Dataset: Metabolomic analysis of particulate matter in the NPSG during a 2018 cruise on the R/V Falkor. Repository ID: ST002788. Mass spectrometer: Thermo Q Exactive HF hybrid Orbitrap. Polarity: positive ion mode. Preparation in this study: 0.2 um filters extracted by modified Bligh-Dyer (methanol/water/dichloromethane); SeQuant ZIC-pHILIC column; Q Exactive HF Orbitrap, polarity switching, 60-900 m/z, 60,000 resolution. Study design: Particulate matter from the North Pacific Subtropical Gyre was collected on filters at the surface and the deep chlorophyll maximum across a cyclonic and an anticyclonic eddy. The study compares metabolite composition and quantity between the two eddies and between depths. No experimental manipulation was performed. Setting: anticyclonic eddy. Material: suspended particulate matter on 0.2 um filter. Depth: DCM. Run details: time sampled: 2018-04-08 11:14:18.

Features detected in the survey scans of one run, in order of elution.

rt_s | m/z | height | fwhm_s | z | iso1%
1217 | 111.040 | 1.7e5 | 19 | - | -
1217 | 482.842 | 1.2e5 | 23 | - | -
1217 | 334.899 | 1.1e5 | 20 | - | -
1217 | 781.803 | 8.4e4 | 8 | - | -
1217 | 519.835 | 7.7e4 | 12 | - | -
1217 | 739.310 | 6.8e4 | 5 | - | -
1218 | 504.805 | 1.1e5 | 8 | - | -
1218 | 234.077 | 7.9e4 | 17 | - | -
1218 | 102.975 | 7.5e4 | 5 | - | -
1219 | 96.045 | 9.5e4 | 51 | - | -
1219 | 740.818 | 9.2e4 | 13 | - | -
1219 | 113.071 | 8.2e4 | 14 | - | -
1220 | 103.051 | 1.5e5 | 61 | - | -
1221 | 269.136 | 1.2e5 | 35 | - | -
1221 | 267.121 | 1.1e5 | 26 | - | -
1221 | 271.115 | 8.6e4 | 41 | - | -
1221 | 89.072 | 8.3e4 | 7 | - | -
1221 | 824.765 | 8.1e4 | 5 | - | -
1221 | 482.825 | 7.2e4 | 8 | - | -
1222 | 74.061 | 2.5e5 | 244 | - | -
1222 | 313.997 | 1.4e5 | 30 | - | -
1222 | 64.987 | 1.1e5 | 22 | - | -
1222 | 677.775 | 9.4e4 | 11 | - | -
1222 | 239.089 | 9.2e4 | 11 | - | -
1223 | 186.912 | 2.3e5 | 13 | - | -
1223 | 812.804 | 1.1e5 | 7 | - | -
1223 | 700.765 | 1.1e5 | 6 | - | -
1223 | 460.841 | 1.1e5 | 19 | - | -
1223 | 442.863 | 2.4e5 | 29 | - | -
1223 | 544.828 | 1.8e5 | 15 | - | -
1223 | 149.117 | 1.0e5 | 15 | - | -
1223 | 386.887 | 1.0e5 | 7 | - | -
1224 | 352.876 | 1.8e5 | 39 | - | -
1224 | 554.815 | 1.3e5 | 18 | - | -
1224 | 228.902 | 1.1e5 | 26 | - | -
1224 | 333.902 | 9.5e4 | 32 | - | -
1224 | 128.877 | 9.3e4 | 22 | - | -
1224 | 293.136 | 7.4e4 | 13 | - | -
1225 | 644.839 | 1.3e5 | 10 | - | -
1226 | 120.941 | 1.8e5 | 41 | - | -
1226 | 537.874 | 1.7e5 | 19 | - | -
1226 | 270.894 | 1.6e5 | 22 | - | -
1226 | 60.064 | 1.3e5 | 57 | - | -
1226 | 348.878 | 9.2e4 | 22 | - | -
1226 | 783.777 | 9.1e4 | 4 | - | -
1226 | 591.359 | 9.0e4 | 18 | - | -
1227 | 728.821 | 1.4e5 | 18 | - | -
1228 | 678.815 | 1.2e5 | 12 | - | -
1228 | 233.991 | 1.1e5 | 12 | - | -
1228 | 248.931 | 1.0e5 | 22 | - | -
1228 | 317.917 | 9.6e4 | 12 | - | -
1228 | 210.160 | 9.0e4 | 24 | - | -
1228 | 273.738 | 8.2e4 | 10 | - | -
1229 | 227.298 | 1.8e5 | 40 | - | -
1229 | 444.855 | 1.3e5 | 13 | - | -
1229 | 360.896 | 1.1e5 | 18 | - | -
1229 | 174.947 | 8.0e4 | 8 | - | -
1229 | 111.056 | 7.4e4 | 17 | - | -
1230 | 376.860 | 1.6e5 | 17 | - | -
1230 | 865.284 | 1.2e5 | 13 | - | -
1230 | 235.850 | 9.8e4 | 7 | - | -
1230 | 421.871 | 9.4e4 | 6 | - | -
1230 | 102.067 | 7.1e4 | 7 | - | -
1231 | 637.782 | 1.5e5 | 28 | - | -
1231 | 350.899 | 1.1e5 | 9 | - | -
1231 | 99.092 | 9.9e4 | 411 | - | -
1232 | 448.864 | 1.6e5 | 6 | - | -
1232 | 438.863 | 2.2e5 | 19 | - | -
1232 | 90.977 | 1.7e5 | 22 | - | -
1232 | 438.833 | 1.5e5 | 32 | - | -
1232 | 500.860 | 1.3e5 | 34 | - | -
1232 | 666.320 | 1.2e5 | 21 | - | -
1232 | 315.906 | 1.0e5 | 9 | - | -
1232 | 93.022 | 9.6e4 | 6 | - | -
1232 | 719.301 | 9.6e4 | 9 | - | -
1232 | 73.532 | 9.5e4 | 17 | - | -
1233 | 316.921 | 1.3e5 | 39 | - | -
1234 | 532.814 | 2.3e5 | 42 | - | -
1234 | 129.031 | 2.2e5 | 44 | - | -
1234 | 116.071 | 1.6e5 | 9 | - | -
1234 | 435.855 | 1.5e5 | 5 | - | -
1234 | 532.871 | 1.3e5 | 16 | - | -
1234 | 689.773 | 1.2e5 | 14 | - | -
1234 | 815.746 | 1.1e5 | 8 | - | -
1234 | 211.094 | 8.2e4 | 7 | - | -
1234 | 327.141 | 7.4e4 | 6 | - | -
1235 | 195.088 | 1.3e5 | 14 | - | -
1235 | 128.817 | 1.2e5 | 15 | - | -
1235 | 119.090 | 1.1e5 | 9 | - | -
1236 | 61.048 | 2.0e5 | 540 | - | -
1236 | 90.092 | 1.7e5 | 25 | - | -
1236 | 454.843 | 1.7e5 | 29 | - | -
1236 | 602.348 | 1.3e5 | 4 | - | -
1236 | 761.794 | 1.1e5 | 5 | - | -
1236 | 637.792 | 1.1e5 | 9 | - | -
1236 | 267.121 | 1.0e5 | 7 | - | -
1236 | 757.790 | 9.6e4 | 5 | - | -
1236 | 152.948 | 9.4e4 | 16 | - | -
1236 | 145.986 | 8.2e4 | 4 | - | -
1237 | 613.339 | 1.6e5 | 14 | - | -
